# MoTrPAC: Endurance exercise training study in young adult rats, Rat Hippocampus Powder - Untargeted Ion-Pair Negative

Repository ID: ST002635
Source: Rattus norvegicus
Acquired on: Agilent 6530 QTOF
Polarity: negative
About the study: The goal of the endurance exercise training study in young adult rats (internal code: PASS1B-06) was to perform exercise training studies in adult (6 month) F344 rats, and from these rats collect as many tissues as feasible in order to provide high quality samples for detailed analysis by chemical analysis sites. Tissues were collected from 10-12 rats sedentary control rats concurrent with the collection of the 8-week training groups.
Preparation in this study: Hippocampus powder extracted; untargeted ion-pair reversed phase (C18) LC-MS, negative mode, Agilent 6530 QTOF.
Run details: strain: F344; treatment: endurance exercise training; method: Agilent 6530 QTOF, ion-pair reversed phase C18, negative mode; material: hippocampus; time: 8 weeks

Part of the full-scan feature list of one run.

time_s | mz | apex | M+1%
896 | 949.094 | 3.5e3 | 35
896 | 1034.066 | 2.5e3 | 41
896 | 873.391 | 2.4e3 | -
896 | 621.259 | 2.1e3 | -
896 | 1119.037 | 2.0e3 | -
896 | 1002.247 | 1.2e3 | -
896 | 594.259 | 1.2e3 | -
896 | 770.232 | 1.1e3 | -
897 | 339.175 | 5.3e3 | 29
897 | 1049.485 | 4.7e3 | 85
897 | 557.249 | 4.5e3 | 43
897 | 864.124 | 4.5e3 | 49
897 | 695.186 | 4.0e3 | -
897 | 1091.529 | 3.8e3 | -
897 | 552.233 | 3.1e3 | -
897 | 884.188 | 2.5e3 | -
897 | 303.210 | 2.3e3 | -
897 | 799.216 | 2.1e3 | -
897 | 527.251 | 2.0e3 | -
897 | 823.553 | 1.3e3 | -
898 | 446.254 | 3.3e3 | -
898 | 143.981 | 1.7e3 | -
898 | 497.279 | 1.6e3 | -
898 | 969.158 | 1.5e3 | -
898 | 1054.129 | 1.5e3 | -
898 | 632.281 | 1.2e3 | -
900 | 568.262 | 1.4e3 | -
901 | 570.285 | 3.4e3 | -
901 | 544.278 | 2.5e3 | 37
901 | 925.164 | 1.9e3 | -
901 | 543.307 | 1.8e3 | -
901 | 685.353 | 1.5e3 | -
901 | 787.610 | 1.2e3 | 60
902 | 607.262 | 4.2e3 | 30
902 | 327.195 | 3.0e3 | -
902 | 730.620 | 2.6e3 | 53
902 | 882.532 | 2.1e3 | 36
902 | 629.243 | 2.0e3 | -
902 | 1054.342 | 1.6e3 | -
902 | 714.222 | 1.6e3 | -
902 | 471.263 | 1.3e3 | -
902 | 657.333 | 1.3e3 | -
902 | 312.171 | 1.3e3 | -
902 | 493.339 | 1.3e3 | -
902 | 476.280 | 1.3e3 | -
902 | 495.138 | 1.2e3 | -
903 | 578.346 | 4.9e3 | 40
903 | 764.222 | 4.8e3 | 25
903 | 362.237 | 2.8e3 | -
903 | 934.177 | 2.7e3 | -
903 | 1019.158 | 2.3e3 | -
903 | 657.275 | 2.0e3 | -
903 | 575.374 | 2.0e3 | -
903 | 1081.717 | 1.8e3 | -
903 | 676.271 | 1.8e3 | -
903 | 130.944 | 1.6e3 | -
903 | 1104.132 | 1.4e3 | -
903 | 1189.109 | 1.2e3 | -
904 | 849.203 | 3.8e3 | -
904 | 337.205 | 3.1e3 | -
904 | 389.309 | 2.8e3 | 40
904 | 594.133 | 2.4e3 | -
904 | 727.374 | 2.3e3 | -
904 | 1166.693 | 1.8e3 | -
904 | 494.329 | 1.7e3 | 42
904 | 849.066 | 1.6e3 | -
904 | 472.004 | 1.4e3 | -
904 | 753.397 | 1.3e3 | -
904 | 666.299 | 1.1e3 | -
905 | 767.260 | 2.9e3 | -
905 | 826.785 | 2.5e3 | -
905 | 681.298 | 2.4e3 | -
905 | 470.261 | 2.3e3 | -
905 | 316.921 | 1.8e3 | -
905 | 764.088 | 1.6e3 | -
905 | 822.612 | 1.5e3 | -
905 | 934.041 | 1.4e3 | -
905 | 955.976 | 1.3e3 | -
905 | 568.308 | 1.2e3 | -
905 | 401.898 | 1.1e3 | -
905 | 469.029 | 1.1e3 | -
907 | 629.271 | 2.6e3 | -
907 | 681.244 | 2.3e3 | -
907 | 604.362 | 1.9e3 | -
908 | 628.312 | 1.9e3 | -
908 | 606.278 | 1.7e3 | -
908 | 692.321 | 1.5e3 | -
908 | 806.438 | 1.2e3 | -
909 | 834.467 | 3.5e3 | 51
909 | 820.453 | 1.5e3 | 43
910 | 568.270 | 1.3e3 | -
911 | 640.328 | 2.3e3 | -
912 | 1081.717 | 3.0e3 | -
912 | 743.410 | 2.9e3 | 41
912 | 741.809 | 2.9e3 | -
912 | 996.742 | 2.6e3 | -
912 | 570.329 | 2.5e3 | -
912 | 339.252 | 2.3e3 | -
912 | 571.856 | 2.2e3 | -
912 | 1166.694 | 2.1e3 | -
